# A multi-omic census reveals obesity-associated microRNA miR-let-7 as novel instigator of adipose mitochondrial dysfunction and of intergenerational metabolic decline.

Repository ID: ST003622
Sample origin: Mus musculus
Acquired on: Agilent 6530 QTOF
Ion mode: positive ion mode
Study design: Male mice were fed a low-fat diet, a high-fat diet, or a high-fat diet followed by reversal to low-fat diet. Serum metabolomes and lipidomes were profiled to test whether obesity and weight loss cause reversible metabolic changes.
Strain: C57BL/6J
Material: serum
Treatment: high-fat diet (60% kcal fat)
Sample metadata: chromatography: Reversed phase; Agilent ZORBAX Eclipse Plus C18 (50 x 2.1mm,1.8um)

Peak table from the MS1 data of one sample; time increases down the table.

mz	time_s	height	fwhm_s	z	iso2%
328.380	548	6.9e2	3	-	-
406.203	549	1.7e3	19	-	-
352.337	549	8.6e2	6	-	-
327.193	550	8.6e2	5	-	-
298.347	550	7.1e2	12	-	-
128.152	550	6.7e2	7	-	-
923.012	550	1.4e3	29	-	-
150.027	550	8.7e2	12	-	-
274.276	550	6.9e2	4	-	-
941.706	550	6.9e2	11	-	-
178.123	550	7.9e2	4	-	-
422.325	551	1.4e3	6	-	-
114.069	551	1.0e3	11	-	-
426.311	551	8.6e2	4	-	-
435.331	551	7.8e2	7	-	-
90.935	551	6.8e2	14	-	-
634.880	552	1.1e3	17	-	-
766.530	552	9.6e2	19	-	-
446.893	552	7.0e2	4	-	-
242.930	552	8.1e2	3	-	-
167.036	552	7.5e2	7	-	-
722.506	552	7.3e2	7	-	-
342.373	553	1.7e3	19	1	-
999.698	553	7.1e2	5	-	-
100.157	553	1.2e3	5	-	-
391.288	553	1.1e3	5	-	-
263.077	553	7.1e2	19	-	-
456.309	553	8.9e2	12	-	-
685.433	553	8.8e2	10	1	-
271.153	553	8.0e2	8	-	-
407.207	553	7.3e2	9	-	-
447.346	554	1.6e3	15	-	-
634.875	554	1.1e3	12	-	-
257.305	554	1.1e3	7	-	-
702.864	554	1.1e3	20	-	-
276.168	554	8.8e2	7	-	-
685.440	554	8.2e2	5	-	-
273.166	554	7.7e2	10	-	-
678.478	554	6.9e2	6	1	-
229.274	554	8.3e2	4	-	-
217.106	554	1.7e3	31	-	-
455.315	555	2.0e3	3	-	-
417.301	555	1.8e3	12	-	-
458.278	555	1.7e3	10	-	-
446.887	555	7.5e2	3	-	-
360.340	555	8.3e2	14	-	-
121.170	556	8.4e2	8	-	-
422.322	556	1.2e3	4	-	-
405.296	556	1.1e3	6	-	-
257.302	556	1.0e3	3	-	-
391.280	556	9.2e2	3	-	-
983.710	556	7.2e2	11	-	-
430.914	556	1.7e3	19	-	-
261.131	557	1.2e3	14	-	-
331.207	557	8.2e2	6	-	-
100.182	557	6.9e2	8	-	-
915.417	557	9.7e2	2	-	-
509.283	558	7.1e2	4	-	-
899.441	558	1.3e3	24	1	-
147.984	558	1.2e3	26	-	-
215.125	558	7.4e2	3	-	-
582.860	558	6.8e2	6	-	-
861.620	558	6.7e2	3	-	-
261.134	558	1.0e3	2	-	-
565.324	558	7.3e2	12	-	-
435.338	558	6.9e2	4	-	-
1013.666	559	1.1e3	14	-	-
294.180	559	8.6e2	6	-	-
480.237	559	1.2e3	10	-	-
352.337	559	1.0e3	7	-	-
108.075	559	7.0e2	2	-	-
145.077	560	2.0e3	7	-	-
242.926	560	1.4e3	16	-	-
100.156	560	1.3e3	3	-	-
150.025	560	7.8e2	11	-	-
471.278	560	9.0e2	5	-	-
443.302	560	1.5e3	2	-	-
261.132	560	1.1e3	15	-	-
257.307	561	8.6e2	3	-	-
263.074	561	7.8e2	7	-	-
861.608	561	7.2e2	16	-	-
136.051	561	7.2e2	10	-	-
985.712	561	6.9e2	3	-	-
894.486	561	6.9e2	8	-	-
182.188	561	8.2e2	2	-	-
227.126	562	2.0e3	23	-	-
455.307	562	1.7e3	14	-	-
999.692	562	8.2e2	9	1	-
293.174	562	2.8e3	13	-	-
417.299	562	1.4e3	12	1	-
422.329	563	1.4e3	3	-	-
485.201	563	9.4e2	3	-	-
276.166	563	6.9e2	2	-	-
149.125	563	6.8e2	6	-	-
178.122	563	1.4e3	18	-	-
915.413	563	1.1e3	11	-	-
145.114	563	9.6e2	6	-	-
446.885	563	6.8e2	4	-	-
501.165	563	1.4e3	23	-	-
64.081	564	9.9e2	47	-	-
261.137	564	8.1e2	3	-	-
106.953	564	7.3e2	6	-	-
145.077	565	1.8e3	1	-	-
422.322	565	1.5e3	10	-	-
480.233	565	1.1e3	9	-	-
405.305	565	7.3e2	2	-	-
900.431	565	7.2e2	4	1	-
406.206	565	1.0e3	6	-	-
435.331	565	7.9e2	4	-	-
999.681	565	7.8e2	2	-	-
256.297	566	2.4e3	2	-	-
485.193	566	9.8e2	5	1	-
368.426	566	7.0e2	8	-	-
104.107	566	2.9e3	11	-	-
422.328	566	8.4e2	3	-	-
459.276	566	1.1e3	21	-	-
443.308	567	1.3e3	3	-	-
352.342	567	8.9e2	2	-	-
340.358	567	7.2e2	4	-	-
900.445	567	6.9e2	10	-	-
147.070	567	1.1e3	6	-	-
997.691	567	8.1e2	6	-	-
1014.677	567	7.0e2	16	-	-
420.540	568	1.1e3	3	-	-
405.298	568	8.3e2	6	-	-
147.983	568	1.3e3	9	-	-
100.183	568	9.6e2	11	-	-
473.135	568	7.2e2	3	-	-
156.042	568	6.9e2	4	-	-
426.310	568	6.9e2	3	-	-
92.506	569	1.2e3	3	-	-
1014.667	569	7.3e2	2	-	-
122.092	569	1.1e3	5	-	-
59.061	569	7.1e2	11	-	-
140.068	569	8.8e2	6	-	-
306.895	570	1.2e3	6	-	-
121.140	570	1.6e3	18	-	-
143.033	570	3.0e3	73	-	-
211.945	570	9.4e2	8	-	-
238.909	570	7.1e2	2	-	-
223.989	571	2.3e3	3	-	-
147.952	571	1.8e3	3	-	-
114.956	571	9.5e2	7	-	-
195.120	571	7.1e2	2	-	-
86.948	571	9.2e2	8	-	-
100.959	571	3.1e3	9	-	-
279.150	571	2.3e3	6	2	-
85.942	571	1.8e3	7	-	-
190.978	571	1.5e3	9	-	-
147.075	571	1.0e3	6	-	-
187.135	571	8.2e2	3	-	-
397.236	571	7.4e2	2	-	-
521.239	572	1.2e3	6	-	-
346.131	572	9.2e2	7	-	-
106.047	572	8.5e2	7	-	-
124.088	572	8.3e2	5	-	-
320.846	572	7.1e2	3	-	-
69.995	572	4.2e3	8	-	-
124.965	572	3.3e3	8	-	-
111.020	572	2.9e3	9	-	-
92.505	572	2.5e3	4	-	-
70.993	572	1.7e3	9	-	-
139.988	572	1.5e3	6	-	-
102.963	572	8.9e2	4	-	-
91.009	572	3.4e3	8	-	-
126.961	572	1.5e3	5	-	-
280.149	572	1.3e3	6	-	-
92.006	573	2.0e3	8	-	-
112.018	573	2.0e3	5	-	-
524.373	573	7.4e2	13	1	-
250.863	573	1.2e3	4	-	-
252.861	573	1.2e3	4	-	-
352.338	573	9.6e2	13	1	-
501.162	573	7.0e2	2	-	-
223.989	574	3.1e3	9	-	-
293.889	574	2.6e3	4	1	-
332.917	574	1.1e3	5	-	-
257.940	574	8.0e2	3	-	-
334.916	574	7.4e2	3	-	-
873.617	574	7.1e2	6	-	-
291.889	574	3.9e3	5	-	-
293.886	574	2.7e3	4	1	46
60.045	574	1.7e3	22	-	-
145.112	574	9.4e2	6	-	-
151.035	574	2.9e3	6	-	-
273.917	574	2.8e3	2	-	-
334.912	575	8.5e2	4	-	-
249.648	575	7.1e2	3	-	-
503.268	575	1.4e3	6	-	-
275.913	575	1.4e3	4	-	-
421.852	575	9.4e2	5	-	-
273.919	575	3.0e3	3	-	-
138.981	575	1.0e3	7	-	-
178.125	575	7.2e2	4	-	-
173.080	575	6.8e2	11	-	-
224.988	575	6.8e2	6	-	-
110.010	576	3.0e3	8	-	-
152.035	576	7.9e2	6	-	-
106.084	576	7.2e2	6	-	-
290.891	576	7.2e2	4	-	-
274.909	576	7.2e2	5	-	-
149.953	576	7.0e2	2	-	-
147.113	576	6.8e2	5	-	-
181.988	576	1.5e3	11	-	-
214.918	576	1.4e3	4	-	-
169.044	576	1.0e3	6	-	-
127.149	576	8.3e2	2	-	-
128.017	576	8.1e2	8	-	-
270.163	577	7.1e2	2	-	-
289.891	577	2.5e3	6	1	-
275.917	577	8.8e2	2	-	-
248.862	577	7.7e2	5	-	-
271.917	578	4.2e3	7	-	-
255.944	578	1.4e3	5	-	-
133.972	578	1.1e3	6	-	-
419.850	578	7.6e2	4	-	-
286.894	578	9.7e2	3	-	-
89.009	578	1.5e3	5	-	-
272.912	578	8.5e2	8	-	-
151.952	579	9.0e2	6	-	-
199.985	579	8.1e2	2	-	-
123.964	579	7.1e2	5	-	-
417.847	579	1.0e3	4	-	-
230.891	580	2.8e3	8	-	-
149.952	580	1.6e3	9	-	-
286.892	580	1.0e3	7	-	-
376.822	580	6.8e2	7	-	-
183.991	580	2.4e3	3	-	-
288.894	580	1.5e3	2	-	-
178.990	580	7.5e2	10	-	-
200.996	581	8.5e2	4	-	-
524.372	581	8.2e2	7	-	-
159.970	581	1.6e3	4	-	-
142.963	581	3.8e3	16	-	-
244.868	581	7.0e2	3	-	-
109.946	582	2.1e3	18	-	-
110.016	582	1.8e3	3	-	-
255.936	582	8.3e2	3	-	-
246.863	582	3.6e3	8	-	-
142.053	582	2.6e3	19	-	-
121.171	582	9.2e2	13	-	-
153.955	582	8.9e2	2	-	-
56.943	582	1.9e3	13	-	-
100.932	582	1.3e3	10	-	-
304.891	582	1.1e3	7	-	-
199.980	583	2.3e3	4	-	-
180.990	583	2.2e3	18	-	-
328.916	583	1.8e3	7	-	-
288.897	583	1.5e3	9	-	-
137.967	583	7.9e2	7	-	-
153.958	583	7.9e2	3	-	-
150.988	583	6.9e2	3	-	-
156.966	583	6.9e2	5	-	-
68.994	583	3.0e3	17	-	-
139.964	583	3.8e3	16	-	-
285.897	583	1.4e3	6	-	-
299.907	583	7.7e2	4	-	-
183.989	584	3.2e3	17	-	-
88.510	584	2.1e3	16	-	-
140.993	584	1.5e3	4	-	-
127.458	584	8.4e2	10	-	-
183.095	584	1.6e3	3	-	-
183.134	584	9.4e2	7	-	-
95.970	584	9.0e2	3	-	-
200.994	585	1.1e3	6	-	-
89.609	585	7.4e2	19	-	-
91.006	585	7.6e2	3	-	-
120.968	585	7.2e2	5	-	-
924.015	585	7.0e2	3	-	-
111.019	585	6.9e2	8	-	-
90.905	586	1.5e3	3	-	-
320.886	586	7.9e2	1	-	-
277.861	586	2.5e3	4	-	-
318.887	586	1.8e3	3	-	-
90.903	586	1.6e3	1	-	-
308.855	586	1.4e3	2	-	-
170.960	586	1.1e3	2	-	-
310.858	586	1.0e3	2	-	-
279.859	586	1.3e3	3	-	-
147.980	586	8.8e2	6	-	-
294.862	587	1.2e3	4	-	-
130.007	587	9.8e2	3	-	-
116.977	588	7.9e2	4	-	-
171.994	588	7.9e2	3	-	-
117.936	588	7.2e2	8	-	-
241.883	588	2.2e3	5	1	-
282.912	588	2.0e3	4	-	-
258.886	588	1.6e3	11	-	-
110.016	588	1.6e3	9	-	-
299.912	588	1.3e3	6	-	-
200.989	588	1.2e3	3	-	-
201.980	588	9.2e2	2	-	-
924.010	589	8.3e2	7	-	-
91.009	589	7.5e2	8	-	-
195.994	589	2.5e3	20	-	-
96.961	589	2.0e3	8	-	-
304.890	589	1.3e3	5	-	-
186.972	590	2.2e3	7	-	-
288.895	590	8.9e2	2	-	-
145.976	590	8.8e2	3	-	-
151.034	590	8.9e2	13	-	-
190.975	590	7.0e2	7	-	-
42.034	591	1.3e3	6	-	-
259.894	591	7.7e2	3	-	-
285.896	591	1.1e3	7	-	-
95.965	591	9.0e2	5	-	-
100.932	592	1.4e3	4	-	-
140.991	592	9.8e2	9	-	-
100.156	592	6.9e2	10	-	-
130.006	593	1.4e3	5	-	-
441.296	594	9.0e2	6	-	-
223.990	595	1.7e3	12	-	-
147.983	595	7.7e2	2	-	-
100.936	596	7.7e2	2	-	-
111.020	596	6.9e2	7	-	-
116.976	597	1.1e3	11	-	-
172.955	597	9.6e2	3	-	-
